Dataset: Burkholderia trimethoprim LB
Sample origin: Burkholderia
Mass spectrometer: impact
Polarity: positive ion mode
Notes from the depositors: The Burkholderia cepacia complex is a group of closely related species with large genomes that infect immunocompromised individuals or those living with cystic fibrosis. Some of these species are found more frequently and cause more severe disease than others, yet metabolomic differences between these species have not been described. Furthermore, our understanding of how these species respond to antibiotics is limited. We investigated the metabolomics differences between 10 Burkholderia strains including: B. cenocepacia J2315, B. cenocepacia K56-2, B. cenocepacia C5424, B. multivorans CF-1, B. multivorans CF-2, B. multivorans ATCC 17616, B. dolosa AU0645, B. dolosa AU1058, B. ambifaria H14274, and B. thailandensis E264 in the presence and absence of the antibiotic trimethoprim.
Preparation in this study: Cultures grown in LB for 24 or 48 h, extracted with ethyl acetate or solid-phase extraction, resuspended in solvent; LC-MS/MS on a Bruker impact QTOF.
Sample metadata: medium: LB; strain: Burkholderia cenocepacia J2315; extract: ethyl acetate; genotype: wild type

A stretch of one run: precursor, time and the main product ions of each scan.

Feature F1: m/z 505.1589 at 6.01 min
mz_values = [123.067, 139.021, 181.033, 215.020, 261.099, 275.115, 291.146, 292.150, 503.144, 505.157]
intensity_values = [106, 34, 80, 116, 43, 44, 999, 141, 55, 107]

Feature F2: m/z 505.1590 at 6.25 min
mz_values = [123.067, 181.032, 215.020, 245.104, 261.098, 275.115, 291.146, 292.148, 503.143, 505.157]
intensity_values = [115, 90, 143, 40, 50, 39, 999, 160, 46, 56]

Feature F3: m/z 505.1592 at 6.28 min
mz_values = [123.067, 181.032, 215.020, 245.104, 261.099, 275.114, 291.146, 292.149, 503.144, 505.158]
intensity_values = [132, 86, 149, 34, 56, 33, 999, 141, 56, 71]

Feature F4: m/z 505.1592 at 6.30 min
mz_values = [123.066, 181.032, 215.020, 245.104, 261.099, 291.145, 292.148, 503.140, 505.157]
intensity_values = [100, 90, 124, 33, 53, 999, 157, 65, 89]

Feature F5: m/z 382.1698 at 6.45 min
mz_values = [70.065, 85.064, 149.074, 215.016, 255.114, 299.073, 317.085, 335.088, 353.041, 382.168]
intensity_values = [110, 95, 101, 228, 233, 96, 119, 208, 111, 999]

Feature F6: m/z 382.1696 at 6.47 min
mz_values = [70.065, 172.133, 211.144, 215.017, 255.114, 269.188, 382.169]
intensity_values = [277, 451, 379, 261, 556, 299, 999]

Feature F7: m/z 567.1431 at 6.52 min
mz_values = [120.081, 243.969, 258.992, 274.004, 277.002, 291.146, 292.150, 295.145, 296.148, 567.142]
intensity_values = [210, 297, 93, 65, 559, 999, 131, 348, 66, 494]

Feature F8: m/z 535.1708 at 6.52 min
mz_values = [123.067, 183.047, 197.028, 230.007, 245.031, 246.032, 247.027, 291.146, 292.149, 535.169]
intensity_values = [71, 343, 39, 52, 455, 45, 37, 999, 118, 176]

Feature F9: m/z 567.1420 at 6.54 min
mz_values = [120.081, 243.968, 244.972, 277.002, 278.006, 291.146, 292.149, 295.144, 565.120, 567.141]
intensity_values = [166, 333, 67, 571, 70, 999, 141, 297, 61, 622]

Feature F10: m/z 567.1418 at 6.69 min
mz_values = [123.066, 243.968, 244.972, 258.991, 261.979, 277.002, 278.005, 291.145, 292.148, 567.140]
intensity_values = [55, 354, 57, 72, 55, 551, 66, 999, 155, 518]

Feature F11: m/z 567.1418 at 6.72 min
mz_values = [243.968, 244.972, 258.991, 261.979, 277.002, 278.005, 278.998, 291.145, 292.148, 567.139]
intensity_values = [370, 54, 71, 54, 595, 68, 62, 999, 145, 546]

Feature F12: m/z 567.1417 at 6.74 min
mz_values = [243.968, 244.972, 258.991, 261.978, 277.002, 278.005, 278.998, 291.145, 292.148, 567.139]
intensity_values = [399, 62, 80, 59, 634, 75, 57, 999, 149, 408]

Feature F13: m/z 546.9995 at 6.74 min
mz_values = [198.004, 199.024, 227.012, 231.991, 261.007, 274.002, 275.004, 275.998, 291.144]
intensity_values = [30, 30, 54, 281, 46, 999, 104, 99, 114]

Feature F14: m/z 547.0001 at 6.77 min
mz_values = [198.004, 199.024, 227.017, 231.992, 232.994, 261.007, 274.002, 275.005, 275.999, 291.145]
intensity_values = [40, 46, 67, 294, 37, 71, 999, 114, 95, 211]

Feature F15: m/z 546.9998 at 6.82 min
mz_values = [199.024, 211.995, 227.018, 231.991, 245.983, 261.007, 274.002, 275.004, 275.997, 291.144]
intensity_values = [67, 35, 87, 73, 34, 106, 999, 131, 105, 291]

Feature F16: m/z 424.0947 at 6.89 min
mz_values = [164.093, 165.096, 199.025, 211.996, 227.020, 245.984, 261.008, 424.095]
intensity_values = [999, 75, 138, 74, 58, 46, 157, 74]

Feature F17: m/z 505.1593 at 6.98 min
mz_values = [123.067, 181.033, 215.020, 261.099, 275.114, 291.146, 292.150, 303.147, 503.143, 505.155]
intensity_values = [121, 92, 203, 51, 54, 999, 133, 56, 290, 271]

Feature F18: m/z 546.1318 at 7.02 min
mz_values = [181.086, 211.012, 223.011, 240.968, 255.991, 256.993, 291.145, 303.145, 531.122, 546.129]
intensity_values = [127, 159, 260, 139, 999, 115, 551, 124, 93, 781]

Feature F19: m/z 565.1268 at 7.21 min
mz_values = [258.008, 259.119, 290.137, 291.143, 399.113, 415.143, 475.110, 489.126, 490.129, 565.124]
intensity_values = [155, 69, 182, 122, 67, 122, 295, 289, 69, 999]

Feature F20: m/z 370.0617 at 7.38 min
mz_values = [199.025, 211.996, 213.002, 227.019, 245.984, 261.008, 262.012, 263.003, 322.999, 353.046]
intensity_values = [392, 282, 76, 216, 201, 999, 116, 110, 92, 57]

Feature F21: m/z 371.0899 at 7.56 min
mz_values = [178.032, 192.048, 193.056, 199.025, 211.996, 238.035, 240.052, 261.008, 323.085, 371.089]
intensity_values = [103, 163, 246, 158, 84, 90, 229, 337, 127, 999]

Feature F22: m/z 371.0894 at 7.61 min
mz_values = [146.061, 178.032, 192.049, 193.056, 199.025, 238.035, 240.052, 261.008, 323.086, 371.089]
intensity_values = [84, 78, 213, 240, 82, 87, 280, 178, 126, 999]

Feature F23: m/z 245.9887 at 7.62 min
mz_values = [166.986, 194.982, 195.989, 196.994, 197.984, 213.946, 226.181, 228.969, 243.992, 245.989]
intensity_values = [71, 173, 478, 119, 71, 237, 67, 240, 999, 233]

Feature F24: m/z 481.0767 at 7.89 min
mz_values = [245.036, 246.044, 258.044, 259.051, 275.999, 277.008, 278.012, 292.032, 293.033, 481.074]
intensity_values = [159, 116, 164, 119, 105, 530, 111, 999, 156, 137]

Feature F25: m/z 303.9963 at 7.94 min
mz_values = [207.988, 208.995, 240.968, 241.976, 255.991, 256.999, 271.015, 273.948, 288.971, 303.995]
intensity_values = [132, 128, 100, 153, 108, 209, 64, 267, 102, 999]

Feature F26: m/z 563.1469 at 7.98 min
mz_values = [181.086, 182.090, 232.097, 300.030, 332.993, 363.041, 364.043, 365.039, 531.120, 563.146]
intensity_values = [999, 83, 175, 169, 55, 838, 155, 89, 108, 736]

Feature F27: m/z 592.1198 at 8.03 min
mz_values = [267.992, 286.956, 287.959, 288.952, 291.145, 292.149, 301.979, 303.145, 315.146, 592.117]
intensity_values = [314, 999, 138, 127, 517, 85, 234, 125, 96, 601]

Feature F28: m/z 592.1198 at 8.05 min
mz_values = [267.993, 286.957, 287.959, 288.953, 291.146, 292.149, 301.980, 303.146, 315.146, 592.118]
intensity_values = [271, 999, 144, 124, 486, 73, 243, 102, 113, 610]

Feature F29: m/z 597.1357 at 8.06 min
mz_values = [199.026, 227.019, 258.992, 261.007, 262.010, 291.146, 292.149, 306.994, 595.120, 597.133]
intensity_values = [157, 207, 212, 999, 167, 953, 171, 379, 185, 520]

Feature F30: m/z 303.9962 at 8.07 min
mz_values = [207.989, 208.996, 222.004, 240.968, 241.976, 255.992, 257.000, 273.948, 288.972, 303.995]
intensity_values = [183, 179, 88, 139, 251, 142, 296, 339, 123, 999]

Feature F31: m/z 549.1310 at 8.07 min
mz_values = [199.025, 230.996, 261.007, 291.145, 469.099, 473.080, 501.072, 531.119, 547.113, 549.129]
intensity_values = [51, 61, 50, 116, 73, 70, 141, 109, 48, 999]

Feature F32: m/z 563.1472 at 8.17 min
mz_values = [181.085, 182.089, 232.096, 300.029, 332.993, 363.040, 364.042, 365.036, 531.118, 563.144]
intensity_values = [645, 58, 114, 125, 36, 706, 124, 72, 105, 999]

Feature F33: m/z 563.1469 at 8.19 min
mz_values = [181.086, 182.089, 232.097, 300.029, 332.993, 363.040, 364.043, 365.037, 531.119, 563.144]
intensity_values = [680, 62, 122, 129, 36, 733, 129, 77, 111, 999]

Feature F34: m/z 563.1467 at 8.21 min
mz_values = [181.086, 182.089, 232.097, 300.030, 332.994, 363.041, 364.043, 365.037, 531.120, 563.145]
intensity_values = [815, 81, 160, 174, 50, 917, 175, 106, 143, 999]

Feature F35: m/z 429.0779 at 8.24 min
mz_values = [169.075, 170.079, 199.025, 211.995, 227.019, 245.983, 261.006, 262.010, 427.279, 429.073]
intensity_values = [999, 102, 407, 218, 247, 148, 628, 76, 83, 261]

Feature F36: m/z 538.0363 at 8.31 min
mz_values = [199.024, 211.996, 227.020, 245.984, 261.007, 262.009, 263.003, 280.032, 292.032, 538.035]
intensity_values = [339, 163, 352, 143, 999, 114, 83, 128, 209, 151]

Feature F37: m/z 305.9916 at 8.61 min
mz_values = [218.094, 241.976, 242.978, 243.973, 248.139, 257.000, 258.003, 258.996, 303.996, 304.202]
intensity_values = [75, 455, 98, 121, 290, 999, 216, 220, 89, 401]

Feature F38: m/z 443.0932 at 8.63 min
mz_values = [183.092, 184.097, 199.024, 211.996, 213.002, 227.020, 245.985, 261.007, 262.011, 443.093]
intensity_values = [999, 97, 473, 277, 76, 300, 215, 651, 64, 118]

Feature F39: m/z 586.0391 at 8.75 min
mz_values = [245.036, 262.041, 265.008, 277.007, 280.032, 281.034, 292.032, 293.034, 294.027, 310.043]
intensity_values = [88, 66, 183, 193, 648, 73, 999, 109, 73, 204]

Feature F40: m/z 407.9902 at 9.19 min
mz_values = [106.998, 255.991, 267.991, 283.986, 299.964, 301.996, 327.959, 345.970, 360.993, 361.993]
intensity_values = [862, 483, 128, 228, 601, 240, 149, 282, 999, 184]

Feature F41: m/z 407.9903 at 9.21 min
mz_values = [106.998, 255.991, 283.986, 299.963, 301.997, 327.958, 345.971, 360.993, 361.996, 362.989]
intensity_values = [675, 394, 172, 455, 189, 125, 154, 999, 150, 107]

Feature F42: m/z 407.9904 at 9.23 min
mz_values = [106.998, 255.992, 283.987, 299.964, 301.998, 327.960, 345.970, 360.993, 361.997, 362.990]
intensity_values = [551, 304, 155, 365, 190, 116, 199, 999, 128, 107]

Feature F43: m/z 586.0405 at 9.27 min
mz_values = [216.124, 265.009, 277.009, 280.033, 281.035, 292.033, 293.035, 294.030, 310.044, 586.039]
intensity_values = [167, 183, 177, 588, 74, 999, 164, 92, 84, 76]

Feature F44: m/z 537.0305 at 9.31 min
mz_values = [222.004, 236.019, 240.015, 241.018, 264.015, 280.032, 495.016, 496.019, 497.013, 537.028]
intensity_values = [264, 69, 950, 100, 115, 322, 999, 257, 143, 287]

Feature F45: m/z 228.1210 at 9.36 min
mz_values = [140.038, 158.049, 208.108, 217.113]
intensity_values = [377, 199, 442, 999]

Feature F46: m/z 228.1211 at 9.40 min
mz_values = [140.039, 158.048, 165.074, 208.108, 217.114]
intensity_values = [222, 157, 155, 490, 999]

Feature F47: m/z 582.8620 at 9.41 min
mz_values = [376.261, 395.233, 395.734, 396.236, 404.238, 404.739, 405.241, 582.859]
intensity_values = [85, 999, 545, 150, 501, 226, 109, 718]

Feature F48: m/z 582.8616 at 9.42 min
mz_values = [376.260, 395.233, 395.734, 396.236, 404.238, 404.740, 405.241, 582.859]
intensity_values = [97, 999, 505, 148, 521, 233, 73, 699]

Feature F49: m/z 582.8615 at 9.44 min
mz_values = [376.259, 395.233, 395.733, 396.237, 404.238, 404.740, 405.239, 582.859]
intensity_values = [93, 999, 576, 122, 614, 287, 61, 767]

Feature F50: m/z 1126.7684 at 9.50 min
mz_values = [376.259, 377.263, 751.510, 752.514]
intensity_values = [999, 225, 227, 104]

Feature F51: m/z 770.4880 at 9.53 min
mz_values = [376.259, 377.262, 393.286, 395.232, 395.733, 398.240, 399.244, 404.238, 582.857, 583.359]
intensity_values = [479, 130, 260, 211, 101, 999, 193, 109, 161, 114]

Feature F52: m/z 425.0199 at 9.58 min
mz_values = [276.026, 304.021, 307.999, 332.016, 363.988, 364.991, 365.986, 379.011, 407.006, 425.017]
intensity_values = [275, 80, 95, 289, 999, 192, 110, 518, 239, 894]

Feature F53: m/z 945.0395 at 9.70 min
mz_values = [215.019, 379.012, 380.014, 381.010, 407.008, 425.018, 426.021, 427.015, 473.020, 474.023]
intensity_values = [327, 693, 125, 69, 172, 999, 194, 127, 389, 68]

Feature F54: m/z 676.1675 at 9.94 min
mz_values = [289.979, 290.982, 291.976]
intensity_values = [999, 138, 141]

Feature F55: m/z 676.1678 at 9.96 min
mz_values = [289.979, 290.982, 291.975]
intensity_values = [999, 148, 145]

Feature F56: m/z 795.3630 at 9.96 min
mz_values = [106.998, 359.984, 360.992, 407.988, 409.174, 410.177, 795.360]
intensity_values = [86, 56, 37, 32, 999, 201, 126]

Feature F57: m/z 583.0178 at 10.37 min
mz_values = [240.015, 241.019, 242.011, 254.031, 282.025, 474.996, 541.005, 542.009, 543.001, 583.016]
intensity_values = [999, 140, 68, 216, 114, 51, 405, 146, 60, 287]

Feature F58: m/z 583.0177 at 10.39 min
mz_values = [221.050, 240.015, 241.018, 242.011, 254.031, 282.025, 541.004, 542.007, 543.002, 583.016]
intensity_values = [34, 999, 133, 66, 202, 106, 421, 104, 95, 355]

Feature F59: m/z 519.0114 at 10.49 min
mz_values = [199.025, 211.995, 213.003, 227.019, 245.984, 261.007, 262.008, 263.002, 409.976, 471.006]
intensity_values = [290, 143, 50, 217, 108, 999, 98, 78, 93, 102]

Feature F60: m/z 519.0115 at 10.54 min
mz_values = [199.025, 211.996, 213.002, 227.019, 245.984, 261.007, 262.010, 263.003, 409.978, 471.006]
intensity_values = [258, 109, 54, 189, 95, 999, 110, 90, 74, 102]

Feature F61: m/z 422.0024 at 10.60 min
mz_values = [358.974, 359.980, 373.997, 375.002, 375.994, 391.954, 406.978, 407.980, 422.000]
intensity_values = [54, 27, 783, 146, 59, 29, 236, 51, 999]

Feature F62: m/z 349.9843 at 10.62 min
mz_values = [106.998, 228.968, 243.991, 244.994, 245.987, 287.963, 301.979, 302.987, 303.988, 304.982]
intensity_values = [408, 89, 999, 101, 101, 418, 103, 611, 92, 76]

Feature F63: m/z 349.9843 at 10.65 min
mz_values = [106.998, 228.969, 243.992, 244.994, 245.988, 287.964, 301.980, 302.987, 303.990, 304.984]
intensity_values = [599, 116, 999, 112, 114, 406, 124, 732, 131, 102]

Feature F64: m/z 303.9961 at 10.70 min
mz_values = [211.012, 222.005, 223.013, 224.018, 241.977, 243.991, 255.992, 257.000, 273.948, 303.996]
intensity_values = [88, 75, 174, 73, 244, 96, 133, 373, 81, 999]

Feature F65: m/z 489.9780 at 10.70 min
mz_values = [241.977, 257.000, 258.003, 258.996]
intensity_values = [133, 999, 114, 85]

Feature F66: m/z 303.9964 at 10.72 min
mz_values = [207.989, 208.996, 210.004, 211.012, 223.013, 240.969, 241.977, 255.992, 257.000, 303.996]
intensity_values = [64, 63, 61, 104, 205, 71, 298, 87, 400, 999]

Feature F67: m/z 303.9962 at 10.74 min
mz_values = [207.989, 208.996, 210.004, 211.012, 223.012, 240.969, 241.976, 255.992, 257.000, 303.995]
intensity_values = [83, 81, 86, 154, 296, 90, 431, 100, 532, 999]

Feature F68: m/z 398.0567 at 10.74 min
mz_values = [171.030, 199.025, 211.996, 213.003, 214.012, 227.020, 245.984, 261.007, 262.010, 263.004]
intensity_values = [36, 328, 217, 52, 51, 235, 153, 999, 126, 78]

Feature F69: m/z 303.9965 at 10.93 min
mz_values = [207.988, 208.996, 210.004, 223.012, 240.968, 241.976, 255.992, 257.000, 258.002, 303.996]
intensity_values = [96, 143, 85, 108, 265, 473, 255, 648, 101, 999]

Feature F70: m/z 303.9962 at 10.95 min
mz_values = [179.993, 207.989, 208.996, 239.961, 240.968, 241.976, 255.992, 257.000, 258.002, 303.995]
intensity_values = [68, 108, 147, 77, 323, 440, 259, 636, 113, 999]

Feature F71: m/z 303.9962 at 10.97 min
mz_values = [181.001, 207.989, 208.996, 239.960, 240.969, 241.976, 255.992, 257.000, 258.002, 303.995]
intensity_values = [67, 105, 149, 75, 312, 440, 280, 651, 92, 999]

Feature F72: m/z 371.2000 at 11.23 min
mz_values = [85.065, 90.055, 105.069, 175.015, 176.019, 231.080, 259.074, 315.135, 316.138, 371.198]
intensity_values = [43, 41, 51, 999, 70, 50, 50, 443, 78, 392]

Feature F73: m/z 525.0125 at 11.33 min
mz_values = [224.990, 240.015, 241.018, 242.011, 254.032, 298.003, 483.001, 484.003, 484.995, 525.010]
intensity_values = [58, 999, 98, 62, 116, 73, 548, 115, 94, 244]

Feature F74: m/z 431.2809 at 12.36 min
mz_values = [90.055, 390.231, 391.232, 394.295, 412.306, 413.309]
intensity_values = [365, 999, 267, 133, 615, 213]

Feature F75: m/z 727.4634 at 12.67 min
mz_values = [591.534, 727.460]
intensity_values = [25, 999]

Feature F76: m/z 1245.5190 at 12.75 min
mz_values = [155.069, 1245.513]
intensity_values = [26, 999]

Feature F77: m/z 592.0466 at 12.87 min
mz_values = [199.025, 211.997, 213.003, 227.021, 245.984, 261.008, 262.011, 263.005, 332.046]
intensity_values = [245, 91, 36, 214, 97, 999, 118, 100, 50]

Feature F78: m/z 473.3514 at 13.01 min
mz_values = [112.028, 131.001, 217.127, 223.049, 267.163, 322.226, 322.727, 323.228, 359.212, 473.348]
intensity_values = [219, 131, 192, 235, 155, 999, 322, 129, 155, 185]

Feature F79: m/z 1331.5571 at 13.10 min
mz_values = [155.069, 1331.553]
intensity_values = [14, 999]

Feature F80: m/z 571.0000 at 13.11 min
mz_values = [240.015, 241.018, 254.030, 282.027, 328.969, 480.983, 528.989, 529.990, 530.985, 570.998]
intensity_values = [999, 95, 217, 90, 71, 61, 420, 110, 92, 371]

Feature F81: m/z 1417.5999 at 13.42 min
mz_values = [155.071, 1417.586]
intensity_values = [21, 999]

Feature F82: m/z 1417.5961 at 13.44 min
mz_values = [155.070, 1417.588]
intensity_values = [21, 999]

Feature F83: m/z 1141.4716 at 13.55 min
mz_values = [155.070, 367.135, 453.175, 539.210, 625.244, 711.283, 797.320, 883.355, 1055.430, 1141.467]
intensity_values = [15, 18, 25, 31, 35, 34, 24, 22, 18, 999]

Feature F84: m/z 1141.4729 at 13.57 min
mz_values = [155.070, 367.136, 453.173, 539.209, 625.246, 711.284, 797.320, 883.356, 1055.432, 1141.467]
intensity_values = [17, 27, 34, 39, 37, 36, 19, 18, 19, 999]

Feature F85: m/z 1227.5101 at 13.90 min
mz_values = [155.070, 156.074, 539.210, 625.247, 711.284, 797.322, 883.358, 1141.470, 1227.504]
intensity_values = [27, 8, 16, 16, 15, 15, 14, 15, 999]

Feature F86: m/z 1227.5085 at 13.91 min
mz_values = [155.071, 453.174, 539.206, 711.278, 797.323, 1227.503]
intensity_values = [26, 14, 14, 13, 17, 999]

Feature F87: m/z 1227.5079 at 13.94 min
mz_values = [155.070, 1227.502]
intensity_values = [17, 999]

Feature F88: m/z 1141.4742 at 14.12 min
mz_values = [1141.468]
intensity_values = [999]

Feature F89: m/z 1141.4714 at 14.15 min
mz_values = [1141.470]
intensity_values = [999]

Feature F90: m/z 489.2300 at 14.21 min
mz_values = [105.069, 106.073, 119.049, 249.111, 489.227]
intensity_values = [999, 109, 106, 73, 41]

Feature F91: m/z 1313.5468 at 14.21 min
mz_values = [155.069, 241.106, 327.142, 969.387, 1313.537]
intensity_values = [21, 10, 10, 11, 999]

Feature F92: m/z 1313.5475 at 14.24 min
mz_values = [155.070, 241.109, 1313.541]
intensity_values = [20, 18, 999]

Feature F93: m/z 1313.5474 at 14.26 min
mz_values = [155.069, 1313.541]
intensity_values = [21, 999]

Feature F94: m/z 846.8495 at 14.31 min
mz_values = [69.033, 155.070, 846.837]
intensity_values = [232, 526, 999]

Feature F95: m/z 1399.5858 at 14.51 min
mz_values = [155.070, 241.108, 1399.580]
intensity_values = [29, 15, 999]

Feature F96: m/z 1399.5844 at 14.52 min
mz_values = [155.070, 241.107, 1399.579]
intensity_values = [23, 14, 999]

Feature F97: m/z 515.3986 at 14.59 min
mz_values = [112.027, 131.001, 223.048, 231.142, 295.193, 313.203, 350.256, 350.758, 387.241, 515.394]
intensity_values = [283, 123, 197, 342, 199, 128, 999, 433, 188, 364]

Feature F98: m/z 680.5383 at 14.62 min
mz_values = [115.086, 231.142, 350.257, 350.759, 351.260, 353.266, 354.269, 515.395, 515.897, 516.398]
intensity_values = [74, 129, 756, 321, 85, 999, 163, 322, 213, 80]

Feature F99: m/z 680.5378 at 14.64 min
mz_values = [115.086, 231.143, 350.258, 350.760, 351.261, 353.266, 354.270, 515.396, 515.897, 516.399]
intensity_values = [67, 123, 747, 332, 81, 999, 167, 330, 212, 79]

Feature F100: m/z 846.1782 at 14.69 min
mz_values = [350.258, 350.760, 351.261, 359.262, 515.396, 515.898, 516.399]
intensity_values = [999, 435, 116, 30, 401, 281, 106]

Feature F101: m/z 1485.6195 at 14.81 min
mz_values = [155.070, 1485.615]
intensity_values = [20, 999]

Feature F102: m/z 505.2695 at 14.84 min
mz_values = [123.118, 124.113, 136.053, 137.057, 138.050, 162.069, 505.271]
intensity_values = [86, 246, 999, 53, 155, 40, 288]

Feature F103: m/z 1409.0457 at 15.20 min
mz_values = [563.503, 564.507, 565.511, 704.522, 1409.044]
intensity_values = [999, 387, 84, 119, 393]

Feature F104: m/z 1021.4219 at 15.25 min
mz_values = [69.033, 155.071, 241.107, 1018.411, 1018.936, 1019.440, 1021.419]
intensity_values = [28, 140, 22, 31, 99, 120, 999]

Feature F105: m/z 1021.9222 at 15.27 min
mz_values = [69.033, 155.071, 1019.443, 1019.943, 1021.922]
intensity_values = [31, 82, 138, 84, 999]

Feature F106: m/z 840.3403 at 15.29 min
mz_values = [69.034, 155.070, 281.099, 367.136, 754.302, 837.330, 837.853, 838.347, 840.340]
intensity_values = [84, 96, 50, 61, 46, 112, 126, 113, 999]

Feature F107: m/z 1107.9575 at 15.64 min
mz_values = [155.070, 563.505, 1104.966, 1105.474, 1107.953]
intensity_values = [120, 39, 73, 105, 999]

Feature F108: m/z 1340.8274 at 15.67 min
mz_values = [563.505, 564.508, 565.511, 704.523, 705.526, 706.529, 1340.823]
intensity_values = [999, 368, 60, 420, 155, 37, 232]

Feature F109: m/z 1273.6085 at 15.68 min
mz_values = [581.245, 582.248, 637.307, 638.310, 639.313, 1273.606]
intensity_values = [142, 43, 999, 349, 66, 406]

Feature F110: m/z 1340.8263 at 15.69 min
mz_values = [563.504, 564.508, 565.511, 704.523, 705.526, 706.529, 1340.822]
intensity_values = [999, 363, 67, 387, 150, 31, 205]

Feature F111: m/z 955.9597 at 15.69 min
mz_values = [581.245, 582.248, 637.307, 638.311, 639.314]
intensity_values = [299, 94, 999, 369, 79]

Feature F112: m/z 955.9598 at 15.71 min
mz_values = [581.243, 582.246, 637.305, 638.309, 639.312]
intensity_values = [307, 98, 999, 368, 72]

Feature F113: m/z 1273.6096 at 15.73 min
mz_values = [581.241, 582.245, 637.304, 638.307, 639.310, 1273.599]
intensity_values = [135, 38, 999, 338, 69, 366]

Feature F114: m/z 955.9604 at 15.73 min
mz_values = [581.241, 582.245, 637.303, 638.307, 639.310]
intensity_values = [313, 91, 999, 372, 76]

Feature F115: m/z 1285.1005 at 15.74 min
mz_values = [637.305, 638.307, 659.285, 660.291, 966.437, 966.941, 1273.599, 1274.600, 1275.605, 1285.090]
intensity_values = [999, 408, 711, 216, 136, 182, 538, 368, 155, 392]

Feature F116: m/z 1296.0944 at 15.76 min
mz_values = [637.305, 659.286, 660.289, 661.292, 977.434, 977.935, 978.436, 1293.079, 1293.585, 1296.083]
intensity_values = [65, 999, 372, 66, 121, 132, 85, 79, 115, 272]

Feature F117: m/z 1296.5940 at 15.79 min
mz_values = [659.287, 660.291, 661.294, 977.433, 977.935, 978.438, 1293.080, 1293.581, 1294.093, 1296.587]
intensity_values = [999, 356, 70, 160, 147, 89, 77, 87, 61, 524]

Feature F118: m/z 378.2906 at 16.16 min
mz_values = [81.070, 112.028, 131.001, 223.048, 323.225, 341.236, 359.246, 378.288]
intensity_values = [62, 176, 247, 76, 211, 116, 71, 999]
